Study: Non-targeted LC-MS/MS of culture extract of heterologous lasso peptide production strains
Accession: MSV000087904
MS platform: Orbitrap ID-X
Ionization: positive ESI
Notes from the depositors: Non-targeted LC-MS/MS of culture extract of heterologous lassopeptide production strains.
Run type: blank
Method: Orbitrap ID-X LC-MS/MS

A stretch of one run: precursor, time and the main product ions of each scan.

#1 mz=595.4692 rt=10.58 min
149.1076: 100
193.0718: 5
211.0825: 6
299.0632: 4
407.3115: 12
463.3771: 4
595.4713: 40

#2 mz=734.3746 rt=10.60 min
89.0609: 19
128.0118: 4
133.0868: 9
136.0051: 4
209.1205: 51
237.1165: 100
293.1806: 40
407.1767: 10
484.2190: 4

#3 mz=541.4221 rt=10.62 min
183.0505: 2
199.0453: 10
211.0817: 36
234.0978: 2
239.1130: 2
541.4207: 100

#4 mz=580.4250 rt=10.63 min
104.0706: 100
169.0350: 59
171.0143: 12
191.0558: 27
209.0665: 59
223.0644: 29
225.0436: 16
400.3255: 47
490.3748: 38
580.4255: 41

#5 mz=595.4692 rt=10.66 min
149.1076: 100
193.0713: 5
211.0827: 6
407.3110: 11
463.3709: 6
595.4689: 49

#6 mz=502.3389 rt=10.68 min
133.0650: 4
135.0805: 42
165.0372: 9
167.0527: 5
179.0527: 4
277.1625: 23
295.1729: 100

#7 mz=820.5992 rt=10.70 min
89.0595: 100
131.0700: 7
133.0857: 98
175.0964: 6
177.1121: 24
221.1384: 7
309.1911: 4
635.3840: 36
820.5965: 17

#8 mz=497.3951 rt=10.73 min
69.0444: 2
89.0594: 3
115.9637: 8
165.0394: 3
181.0344: 15
183.0500: 4
193.0706: 49
199.0449: 19
211.0813: 46
497.3933: 100

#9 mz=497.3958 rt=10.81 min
89.0597: 32
115.9641: 19
133.0860: 17
181.0350: 14
193.0714: 45
199.0456: 18
211.0821: 45
283.1760: 19
284.1796: 16
497.3960: 100

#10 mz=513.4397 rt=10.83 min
89.0597: 100
90.0631: 18
133.0860: 63
134.0894: 18
177.1124: 10
178.1159: 5
327.2017: 30
328.2052: 35

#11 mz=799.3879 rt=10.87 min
115.1113: 14
190.9640: 8
223.0964: 10
247.0589: 9
262.0742: 9
266.1812: 11
294.7631: 9
356.0439: 11
743.3282: 12
799.3950: 100

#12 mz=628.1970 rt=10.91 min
89.0597: 12
91.0574: 13
223.0637: 42
268.9785: 12
281.0512: 12
285.0099: 33
299.0620: 25
355.0693: 100
359.0279: 18
371.1009: 30

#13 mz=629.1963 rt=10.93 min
91.0572: 20
223.0637: 43
224.0643: 23
285.0099: 31
286.0107: 25
299.0621: 24
355.0695: 68
356.0702: 100
371.1011: 20
372.1021: 34

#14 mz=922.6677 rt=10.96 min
99.0803: 39
131.0702: 10
133.0859: 100
134.0895: 25
177.1123: 18
178.1157: 9
237.1129: 12
355.0705: 16
724.4484: 13
725.4472: 26

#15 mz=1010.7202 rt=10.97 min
131.0703: 11
133.0860: 100
175.0970: 9
177.1124: 25
221.1388: 6
309.1902: 5
353.2190: 6
397.2422: 5
811.4923: 26
1010.7248: 36

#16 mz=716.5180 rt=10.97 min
87.0453: 29
89.0609: 98
103.0404: 100
131.0723: 12
133.0880: 70
147.0677: 8
177.1155: 13
197.1929: 7
503.3153: 10
517.2956: 21

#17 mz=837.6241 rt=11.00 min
89.0595: 100
90.0629: 23
133.0859: 75
134.0894: 24
135.0907: 8
177.1122: 16
505.3686: 10
637.3934: 14
638.3952: 21
837.6205: 24

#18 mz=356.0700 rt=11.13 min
73.0464: 100
74.0459: 18
74.0500: 9
91.0569: 48
92.0566: 7
268.9762: 5
269.9789: 9
285.0098: 6
286.0101: 20
356.0713: 9

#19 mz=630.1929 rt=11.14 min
89.0597: 30
91.0574: 23
223.0638: 44
285.0101: 24
287.0082: 25
355.0695: 63
356.0700: 34
357.0678: 100
371.1013: 20
373.0993: 33

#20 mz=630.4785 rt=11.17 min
89.0595: 51
91.0571: 24
133.0857: 28
223.0637: 46
285.0101: 32
287.0081: 24
355.0700: 58
356.0709: 40
357.0684: 100
373.0999: 34

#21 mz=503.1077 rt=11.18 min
73.0467: 29
91.0573: 13
149.0450: 63
167.0557: 29
221.0849: 13
239.0961: 10
281.0523: 56
299.0630: 100
344.9778: 23
415.0391: 11

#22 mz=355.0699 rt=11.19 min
73.0462: 100
74.0457: 19
74.0499: 9
75.0255: 6
91.0566: 83
92.0563: 14
114.0725: 14
269.9782: 16
285.0098: 8
286.0098: 24

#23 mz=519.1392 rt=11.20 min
73.0468: 31
91.0574: 13
149.0450: 63
167.0556: 23
221.0848: 12
281.0517: 67
299.0623: 100
344.9767: 23
359.0287: 10
415.0373: 13

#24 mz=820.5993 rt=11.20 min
89.0596: 100
131.0701: 7
133.0860: 94
175.0967: 7
177.1124: 23
221.1392: 7
309.1920: 4
313.2748: 8
635.3870: 31
820.6017: 27

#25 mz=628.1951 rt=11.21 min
89.0594: 12
91.0571: 12
223.0637: 41
268.9787: 11
281.0518: 13
285.0101: 33
299.0621: 23
355.0700: 100
359.0285: 17
371.1015: 31

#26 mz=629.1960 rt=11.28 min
89.0596: 50
133.0859: 28
223.0639: 43
224.0645: 24
285.0102: 30
286.0107: 24
299.0622: 23
355.0699: 63
356.0706: 100
372.1021: 32

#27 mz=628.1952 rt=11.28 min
89.0596: 77
133.0859: 46
223.0639: 40
281.0516: 15
285.0101: 34
299.0621: 26
355.0699: 100
359.0285: 16
371.1014: 32
415.2539: 27

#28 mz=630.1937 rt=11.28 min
89.0594: 55
91.0571: 24
133.0856: 29
223.0636: 41
285.0100: 28
287.0077: 23
355.0697: 56
356.0702: 35
357.0680: 100
373.0993: 32

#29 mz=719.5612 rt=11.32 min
87.0453: 10
89.0609: 100
90.0643: 23
91.0654: 10
133.0880: 54
134.0914: 21
177.1152: 10
505.3219: 16
506.3244: 14
719.5530: 12

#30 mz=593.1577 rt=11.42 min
91.0573: 23
149.0450: 14
221.0852: 25
239.0956: 20
268.9793: 19
281.0533: 11
285.0108: 51
299.0630: 25
355.0710: 100
533.2587: 12
